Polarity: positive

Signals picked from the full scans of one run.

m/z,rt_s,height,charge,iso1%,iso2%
322.962,117,3.2e5,-,-,-
307.076,117,3.0e5,-,-,-
153.542,117,3.0e5,-,-,-
177.023,117,2.4e5,-,-,-
184.985,117,2.3e5,-,-,-
277.980,120,1.0e6,-,-,-
502.025,120,8.9e5,-,-,-
229.974,120,4.4e5,-,-,-
281.080,120,2.9e5,-,-,-
230.982,120,2.5e5,-,-,-
540.077,120,2.4e5,-,-,-
186.956,123,8.9e5,-,-,-
410.123,123,7.5e5,-,-,-
275.980,123,6.2e5,-,-,-
369.011,123,5.3e5,-,-,-
153.547,126,1.2e6,-,-,-
145.380,126,6.7e5,-,-,-
494.029,126,5.8e5,-,-,-
307.081,130,1.3e6,-,-,-
201.524,130,9.4e5,-,-,-
102.365,130,9.0e5,-,-,-
217.081,130,5.5e5,-,-,-
247.518,130,3.5e5,-,-,-
240.036,130,2.5e5,-,-,-
102.365,133,1.2e6,-,-,-
326.069,133,1.1e6,-,-,-
145.380,133,9.8e5,-,-,-
193.538,133,7.9e5,-,-,-
154.049,133,4.7e5,-,-,-
319.073,133,3.8e5,-,-,-
201.524,136,9.7e5,-,-,-
237.546,136,7.7e5,-,-,-
334.052,136,3.4e5,-,-,-
230.552,136,2.5e5,-,-,-
315.998,136,2.2e5,-,-,-
193.538,139,8.3e5,-,-,-
369.012,139,5.9e5,-,-,-
361.015,139,5.0e5,-,-,-
245.028,139,4.6e5,-,-,-
406.013,142,8.6e5,-,-,-
274.972,142,7.6e5,-,-,-
340.106,142,2.8e5,-,-,-
184.985,145,5.6e5,-,-,-
145.379,148,1.3e6,-,-,-
441.900,148,1.1e6,-,-,-
426.935,148,6.1e5,-,-,-
385.957,148,5.1e5,-,-,-
336.905,148,2.6e5,-,-,-
332.975,148,2.5e5,-,-,-
332.971,148,2.5e5,-,-,-
230.990,152,1.2e6,-,-,-
105.030,152,8.6e5,-,-,-
175.024,152,7.9e5,-,-,-
193.034,152,6.4e5,-,-,-
387.957,152,5.0e5,-,-,-
145.379,155,1.3e6,-,-,-
438.977,155,1.2e6,-,-,-
440.981,155,1.2e6,-,-,-
409.019,155,1.1e6,-,-,-
393.983,155,1.0e6,-,-,-
727.977,155,6.7e5,-,-,-
435.977,155,6.7e5,-,-,-
218.989,155,4.1e5,-,-,-
175.023,155,3.2e5,-,-,-
193.032,155,3.1e5,-,-,-
437.960,155,2.6e5,-,-,-
223.963,155,2.6e5,-,-,-
307.083,158,1.2e6,-,-,-
260.996,158,1.1e6,-,-,-
343.923,158,1.0e6,-,-,-
261.037,158,8.9e5,-,-,-
389.928,158,6.1e5,-,-,-
262.998,158,5.9e5,-,-,-
442.976,158,5.8e5,-,-,-
423.008,158,4.3e5,-,-,-
242.982,158,3.8e5,-,-,-
374.963,158,3.7e5,-,-,-
212.509,158,3.7e5,-,-,-
294.959,158,3.3e5,-,-,-
383.465,158,2.7e5,-,-,-
145.994,158,2.7e5,-,-,-
185.496,158,2.3e5,-,-,-
305.967,158,1.6e5,-,-,-
234.956,161,6.1e5,-,-,-
333.981,161,4.4e5,-,-,-
223.988,161,4.0e5,-,-,-
199.029,161,3.8e5,-,-,-
226.012,161,3.7e5,-,-,-
166.026,161,3.0e5,-,-,-
344.930,161,3.0e5,-,-,-
341.933,161,2.6e5,-,-,-
328.958,161,2.6e5,-,-,-
180.989,161,2.2e5,-,-,-
163.060,161,1.9e5,-,-,-
182.983,164,8.7e5,-,-,-
199.987,164,4.8e5,-,-,-
180.087,164,3.3e5,-,-,-
181.988,164,2.9e5,-,-,-
279.047,164,1.8e5,-,-,-
335.986,167,7.1e5,-,-,-
